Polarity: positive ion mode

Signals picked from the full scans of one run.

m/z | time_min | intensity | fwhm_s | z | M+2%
1048.473 | 11.53 | 2.7e1 | 5 | - | -
155.003 | 11.53 | 1.6e1 | 6 | - | -
263.228 | 11.53 | 1.4e1 | 4 | - | -
1078.426 | 11.53 | 1.9e1 | 5 | - | -
554.221 | 11.53 | 1.5e1 | 5 | - | -
412.187 | 11.54 | 6.0e1 | 10 | - | -
553.237 | 11.54 | 3.7e1 | 8 | - | -
110.025 | 11.54 | 1.9e1 | 5 | - | -
1060.433 | 11.54 | 1.5e1 | 5 | - | -
1110.412 | 11.54 | 1.3e1 | 4 | - | -
240.094 | 11.54 | 1.3e1 | 8 | - | -
533.326 | 11.55 | 5.5e1 | 4 | - | -
543.749 | 11.55 | 4.1e1 | 4 | - | -
632.153 | 11.55 | 2.6e1 | 6 | - | -
139.994 | 11.55 | 2.6e1 | 4 | - | -
243.204 | 11.56 | 4.6e1 | 8 | - | -
262.216 | 11.56 | 3.7e1 | 8 | - | -
405.242 | 11.56 | 2.3e1 | 4 | - | -
515.289 | 11.57 | 5.4e1 | 8 | - | -
544.246 | 11.57 | 5.1e1 | 6 | 2 | -
546.753 | 11.57 | 4.0e1 | 4 | - | -
570.201 | 11.57 | 2.2e1 | 4 | - | -
619.216 | 11.58 | 5.2e1 | 3 | - | -
511.215 | 11.58 | 5.1e1 | 3 | - | -
545.752 | 11.58 | 4.9e1 | 4 | - | -
571.210 | 11.59 | 4.6e1 | 7 | - | -
581.251 | 11.59 | 4.1e1 | 7 | - | -
573.193 | 11.59 | 2.4e1 | 4 | - | -
802.872 | 11.59 | 1.4e1 | 4 | - | -
309.017 | 11.59 | 1.3e1 | 5 | - | -
568.195 | 11.59 | 6.5e1 | 8 | - | -
511.226 | 11.59 | 5.6e1 | 5 | - | -
113.969 | 11.59 | 3.3e1 | 8 | - | -
406.171 | 11.59 | 2.6e1 | 6 | - | -
289.623 | 11.59 | 1.4e1 | 4 | - | -
635.158 | 11.60 | 6.5e1 | 6 | - | -
633.160 | 11.60 | 4.9e1 | 8 | - | -
637.154 | 11.60 | 3.9e1 | 2 | - | -
1149.422 | 11.60 | 2.6e1 | 4 | - | -
572.199 | 11.60 | 2.4e1 | 3 | - | -
597.261 | 11.61 | 6.7e1 | 4 | - | -
543.739 | 11.61 | 3.6e1 | 9 | - | -
632.149 | 11.61 | 3.3e1 | 3 | - | -
492.282 | 11.61 | 2.3e1 | 5 | - | -
269.169 | 11.61 | 2.1e1 | 7 | - | -
542.734 | 11.61 | 2.1e1 | 6 | - | -
182.965 | 11.61 | 1.9e1 | 4 | - | -
585.217 | 11.61 | 1.4e1 | 4 | - | -
561.350 | 11.62 | 3.8e1 | 4 | - | -
610.203 | 11.62 | 2.7e1 | 10 | - | -
309.198 | 11.62 | 2.5e1 | 6 | - | -
115.970 | 11.62 | 2.3e1 | 3 | - | -
535.195 | 11.62 | 1.5e1 | 3 | - | -
141.001 | 11.62 | 1.4e1 | 6 | - | -
601.224 | 11.63 | 4.3e1 | 6 | - | -
286.112 | 11.63 | 3.3e1 | 6 | - | -
110.023 | 11.63 | 2.5e1 | 7 | - | -
101.071 | 11.63 | 1.3e1 | 4 | - | -
650.168 | 11.64 | 1.4e1 | 8 | - | -
533.326 | 11.64 | 5.4e1 | 4 | - | -
569.201 | 11.64 | 5.1e1 | 8 | - | -
617.191 | 11.64 | 2.3e1 | 5 | - | -
128.952 | 11.64 | 2.0e1 | 7 | - | -
111.525 | 11.64 | 1.9e1 | 8 | - | -
366.354 | 11.64 | 1.5e1 | 7 | - | -
139.990 | 11.65 | 2.9e1 | 10 | - | -
128.956 | 11.65 | 2.0e1 | 4 | - | -
516.296 | 11.65 | 1.8e1 | 4 | - | -
184.979 | 11.66 | 2.4e1 | 4 | - | -
141.963 | 11.69 | 3.9e1 | 5 | - | -
143.959 | 11.70 | 1.9e1 | 8 | - | -
579.253 | 11.71 | 7.1e1 | 5 | - | -
619.238 | 11.71 | 4.6e1 | 8 | - | -
158.964 | 11.71 | 4.4e1 | 8 | - | -
598.268 | 11.74 | 2.6e1 | 6 | - | -
130.970 | 11.75 | 1.9e1 | 7 | - | -
112.521 | 11.78 | 2.0e1 | 10 | - | -
111.526 | 11.81 | 2.3e1 | 3 | - | -
128.956 | 11.81 | 2.1e1 | 9 | - | -
141.961 | 11.81 | 2.7e1 | 8 | - | -
313.263 | 11.81 | 1.8e1 | 4 | - | -
110.023 | 11.82 | 3.7e1 | 18 | - | -
184.987 | 11.84 | 3.0e1 | 6 | - | -
478.254 | 11.84 | 1.6e1 | 3 | - | -
529.218 | 11.85 | 4.2e1 | 6 | - | -
261.213 | 11.85 | 2.7e1 | 6 | - | -
417.211 | 11.85 | 1.3e1 | 6 | - | -
433.214 | 11.86 | 5.8e1 | 3 | - | -
113.968 | 11.86 | 3.7e1 | 33 | - | -
366.354 | 11.86 | 1.5e1 | 7 | - | -
508.248 | 11.86 | 3.5e1 | 3 | - | -
565.153 | 11.88 | 1.4e1 | 4 | - | -
939.429 | 11.89 | 1.5e1 | 7 | - | -
158.964 | 11.90 | 5.0e1 | 21 | - | -
563.159 | 11.90 | 2.1e1 | 5 | - | -
184.982 | 11.92 | 3.5e1 | 3 | - | -
141.002 | 11.92 | 1.7e1 | 5 | - | -
158.003 | 11.92 | 2.5e1 | 21 | - | -
130.011 | 11.92 | 1.5e1 | 15 | - | -
184.987 | 11.95 | 3.6e1 | 4 | - | -
